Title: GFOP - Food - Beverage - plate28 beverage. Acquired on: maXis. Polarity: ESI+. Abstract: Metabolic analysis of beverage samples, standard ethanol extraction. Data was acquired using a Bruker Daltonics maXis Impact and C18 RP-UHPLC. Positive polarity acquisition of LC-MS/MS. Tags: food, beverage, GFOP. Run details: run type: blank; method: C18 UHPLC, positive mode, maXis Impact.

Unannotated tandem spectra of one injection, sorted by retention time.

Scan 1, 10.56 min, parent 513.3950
(135.1149, 6)  (265.2544, 6)  (321.2119, 21)
(331.2146, 5)  (339.2216, 100)  (340.2251, 23)
(343.2174, 5)  (357.2321, 33)  (358.2332, 6)
(423.2516, 8)

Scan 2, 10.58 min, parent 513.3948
(107.0845, 4)  (265.2486, 5)  (321.2101, 12)
(322.2155, 4)  (331.2147, 5)  (339.2205, 100)
(340.2232, 19)  (357.2306, 30)  (358.2357, 7)
(423.2526, 6)

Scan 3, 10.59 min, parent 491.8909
(121.1025, 7)  (313.2035, 8)  (321.2093, 17)
(331.2160, 15)  (339.2208, 100)  (340.2239, 18)
(343.2173, 6)  (357.2331, 37)  (358.2357, 6)
(426.7975, 6)

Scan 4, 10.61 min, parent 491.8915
(265.2548, 5)  (313.2069, 4)  (321.2097, 19)
(330.2455, 5)  (331.2152, 10)  (336.7964, 6)
(339.2197, 100)  (340.2261, 22)  (343.2127, 5)
(357.2324, 36)

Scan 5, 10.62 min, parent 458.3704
(321.2115, 14)  (337.2003, 4)  (339.2218, 100)
(340.2218, 10)  (357.2312, 27)  (358.2339, 6)

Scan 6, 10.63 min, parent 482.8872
(95.0857, 4)  (135.1154, 4)  (265.2533, 5)
(321.2107, 20)  (322.2174, 3)  (339.2215, 100)
(340.2243, 23)  (341.2296, 5)  (357.2314, 45)
(358.2341, 8)

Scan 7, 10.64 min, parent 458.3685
(95.0894, 5)  (123.0406, 5)  (135.1158, 5)
(321.2083, 18)  (337.2071, 5)  (339.2202, 100)
(340.2281, 18)  (357.2306, 22)  (358.2350, 5)

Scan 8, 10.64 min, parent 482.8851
(121.1005, 4)  (265.2550, 4)  (321.2107, 20)
(322.2127, 4)  (339.2209, 100)  (340.2236, 21)
(357.2309, 31)  (358.2342, 7)

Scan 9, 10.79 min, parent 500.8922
(95.0850, 4)  (109.1021, 4)  (135.1163, 5)
(265.2536, 4)  (321.2098, 16)  (322.2151, 5)
(331.2217, 4)  (339.2209, 100)  (340.2235, 11)
(357.2316, 32)

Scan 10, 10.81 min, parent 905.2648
(135.1171, 4)  (247.2411, 3)  (265.2527, 13)
(339.2212, 3)  (603.5356, 100)  (604.5385, 40)
(605.5435, 10)  (905.2677, 5)

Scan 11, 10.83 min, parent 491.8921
(135.1185, 6)  (313.2043, 8)  (321.2126, 21)
(322.2117, 6)  (331.2179, 16)  (336.8015, 9)
(339.2214, 100)  (340.2234, 20)  (357.2307, 37)
(358.2365, 10)

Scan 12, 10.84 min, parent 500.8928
(121.1006, 3)  (135.1171, 4)  (265.2527, 5)
(321.2101, 13)  (322.2159, 4)  (339.2202, 100)
(340.2241, 15)  (357.2303, 31)  (358.2353, 6)

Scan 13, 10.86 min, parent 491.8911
(313.2070, 6)  (321.2118, 23)  (331.2165, 9)
(336.8036, 6)  (337.2055, 4)  (339.2217, 100)
(340.2274, 24)  (357.2318, 36)  (358.2343, 7)
(381.8004, 5)

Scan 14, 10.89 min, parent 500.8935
(95.0853, 3)  (135.1160, 5)  (247.2416, 4)
(265.2512, 3)  (321.2105, 20)  (322.2163, 4)
(339.2209, 100)  (340.2236, 14)  (357.2309, 36)
(358.2368, 5)

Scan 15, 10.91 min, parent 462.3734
(135.1170, 5)  (265.2539, 3)  (321.2107, 19)
(322.2142, 5)  (337.2056, 6)  (339.2210, 100)
(340.2248, 24)  (341.2295, 4)  (357.2313, 34)
(358.2373, 9)

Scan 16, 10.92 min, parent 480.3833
(95.0850, 3)  (121.1016, 3)  (135.1185, 3)
(321.2096, 19)  (339.2215, 100)  (340.2249, 14)
(357.2324, 35)  (358.2357, 5)

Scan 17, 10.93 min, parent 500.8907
(95.0870, 4)  (121.1008, 3)  (265.2513, 6)
(321.2107, 16)  (331.2154, 4)  (337.2080, 4)
(339.2201, 100)  (340.2228, 16)  (357.2305, 33)
(358.2325, 5)

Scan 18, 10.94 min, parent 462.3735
(109.1026, 4)  (265.2538, 4)  (321.2093, 16)
(322.2123, 6)  (337.2054, 4)  (339.2206, 100)
(340.2250, 29)  (341.2321, 4)  (357.2310, 34)
(358.2357, 7)

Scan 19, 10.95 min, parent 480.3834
(321.2108, 17)  (339.2211, 100)  (340.2227, 11)
(357.2315, 33)  (358.2331, 5)

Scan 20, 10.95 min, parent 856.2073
(223.0643, 16)  (299.0614, 23)  (355.0689, 44)
(356.0706, 31)  (357.0682, 46)  (358.0699, 16)
(359.0278, 16)  (361.0258, 16)  (373.0970, 18)
(856.2090, 100)

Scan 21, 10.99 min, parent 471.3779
(295.1912, 9)  (313.2044, 28)  (321.2102, 12)
(331.2148, 48)  (332.2229, 8)  (337.2075, 23)
(339.2194, 100)  (340.2233, 18)  (357.2328, 25)
(358.2355, 7)

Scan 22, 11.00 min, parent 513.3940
(135.1165, 5)  (321.2107, 17)  (322.2146, 4)
(339.2208, 100)  (340.2251, 24)  (341.2240, 4)
(343.2145, 4)  (357.2318, 36)  (358.2362, 9)
(423.2515, 6)

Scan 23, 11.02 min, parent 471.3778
(313.2055, 22)  (321.2068, 9)  (331.2147, 39)
(332.2172, 14)  (337.2080, 15)  (338.2076, 11)
(339.2195, 100)  (340.2242, 14)  (357.2307, 28)
(359.2427, 7)

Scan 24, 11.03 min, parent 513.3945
(109.1004, 4)  (135.1163, 5)  (265.2549, 6)
(321.2105, 13)  (322.2153, 4)  (339.2215, 100)
(340.2248, 26)  (357.2303, 38)  (358.2324, 7)
(423.2575, 10)

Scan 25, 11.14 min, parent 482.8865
(321.2100, 20)  (322.2134, 4)  (339.2211, 100)
(340.2246, 17)  (341.2259, 3)  (357.2319, 35)
(358.2361, 8)  (359.2419, 3)

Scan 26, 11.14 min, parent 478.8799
(265.2492, 4)  (321.2107, 15)  (322.2082, 4)
(331.2172, 4)  (337.2045, 6)  (338.2025, 4)
(339.2216, 100)  (340.2235, 13)  (357.2317, 29)
(358.2347, 6)

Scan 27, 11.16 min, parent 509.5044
(253.2660, 15)  (254.2473, 94)  (255.2522, 19)
(271.2737, 20)  (282.2788, 100)  (283.2826, 13)
(299.3040, 16)  (310.3135, 13)  (339.2210, 50)
(357.2319, 27)

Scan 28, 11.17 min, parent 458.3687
(83.0850, 5)  (121.1036, 7)  (135.1180, 5)
(319.1939, 6)  (321.2095, 14)  (337.2022, 8)
(339.2210, 100)  (340.2233, 15)  (357.2328, 42)

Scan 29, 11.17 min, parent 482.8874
(321.2098, 15)  (322.2147, 5)  (339.2208, 100)
(340.2247, 21)  (357.2322, 35)  (358.2306, 8)

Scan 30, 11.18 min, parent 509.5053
(226.2175, 20)  (253.2636, 14)  (254.2494, 100)
(255.2515, 15)  (271.2721, 12)  (282.2801, 92)
(283.2821, 25)  (310.3112, 25)  (339.2220, 67)
(357.2343, 20)

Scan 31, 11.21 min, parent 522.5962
(83.0871, 4)  (265.2526, 6)  (298.3484, 4)
(321.2101, 7)  (339.2221, 40)  (340.2188, 7)
(357.2324, 10)  (381.3301, 4)  (443.2755, 4)
(522.5967, 100)

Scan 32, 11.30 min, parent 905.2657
(83.0866, 4)  (95.0860, 4)  (135.1166, 5)
(265.2516, 10)  (266.2572, 4)  (339.2231, 4)
(603.5356, 100)  (604.5380, 44)  (605.5453, 11)
(905.2691, 4)

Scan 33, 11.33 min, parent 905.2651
(109.1020, 4)  (135.1161, 4)  (265.2529, 16)
(339.2204, 4)  (601.5184, 4)  (603.5326, 100)
(604.5376, 49)  (605.5455, 15)  (606.5427, 4)
(905.2635, 3)

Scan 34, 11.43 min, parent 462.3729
(121.1003, 4)  (149.1293, 4)  (321.2120, 22)
(322.2133, 7)  (337.2076, 7)  (339.2221, 100)
(340.2241, 22)  (341.2273, 6)  (357.2327, 32)
(359.2334, 4)

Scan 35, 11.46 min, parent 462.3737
(81.0713, 4)  (265.2507, 4)  (321.2113, 22)
(322.2116, 5)  (337.2042, 7)  (338.2106, 4)
(339.2213, 100)  (340.2251, 23)  (357.2318, 37)
(358.2335, 9)

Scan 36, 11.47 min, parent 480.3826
(95.0862, 5)  (135.1176, 4)  (265.2541, 5)
(321.2113, 18)  (322.2180, 3)  (337.2039, 4)
(339.2209, 100)  (340.2226, 17)  (357.2316, 39)
(358.2306, 7)

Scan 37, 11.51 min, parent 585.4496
(529.3857, 6)  (530.3920, 5)  (558.0151, 5)
(585.4465, 100)

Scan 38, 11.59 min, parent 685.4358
(684.4387, 5)  (685.3517, 6)  (685.4359, 100)

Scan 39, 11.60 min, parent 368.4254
(368.4249, 100)

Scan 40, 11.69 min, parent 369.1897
(183.0644, 100)

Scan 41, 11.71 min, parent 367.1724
(365.2007, 100)

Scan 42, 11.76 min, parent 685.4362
(685.4365, 100)

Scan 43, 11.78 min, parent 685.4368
(685.4368, 100)

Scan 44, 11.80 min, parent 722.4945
(495.2671, 17)  (496.2707, 5)  (551.3293, 27)
(552.3314, 8)  (607.3923, 22)  (608.3965, 9)
(663.4551, 18)  (664.4586, 8)  (685.4364, 100)
(686.4396, 24)

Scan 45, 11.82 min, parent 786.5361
(123.0906, 12)  (124.0869, 100)  (125.0814, 41)
(128.1054, 6)  (495.2666, 15)  (551.3297, 18)
(607.3949, 22)  (608.3958, 8)  (663.4568, 18)
(664.4534, 6)

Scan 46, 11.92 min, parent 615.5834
(615.5800, 100)

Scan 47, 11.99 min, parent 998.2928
(223.0634, 20)  (299.0607, 44)  (355.0714, 100)
(356.0708, 32)  (357.0687, 18)  (359.0293, 31)
(371.1020, 51)  (372.1034, 18)  (429.0876, 32)
(445.1201, 23)

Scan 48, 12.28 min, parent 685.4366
(685.4363, 100)

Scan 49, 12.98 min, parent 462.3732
(135.1146, 4)  (321.2103, 21)  (335.1880, 4)
(337.2077, 17)  (339.2214, 100)  (340.2259, 23)
(341.2270, 4)  (357.2304, 32)  (358.2370, 7)
(359.2475, 6)

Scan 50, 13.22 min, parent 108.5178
(57.9370, 95)  (84.9454, 19)  (88.0048, 40)
(90.9495, 15)  (93.9547, 17)  (97.0097, 100)
(99.9485, 32)  (101.9481, 84)  (102.9574, 57)
(106.0132, 49)
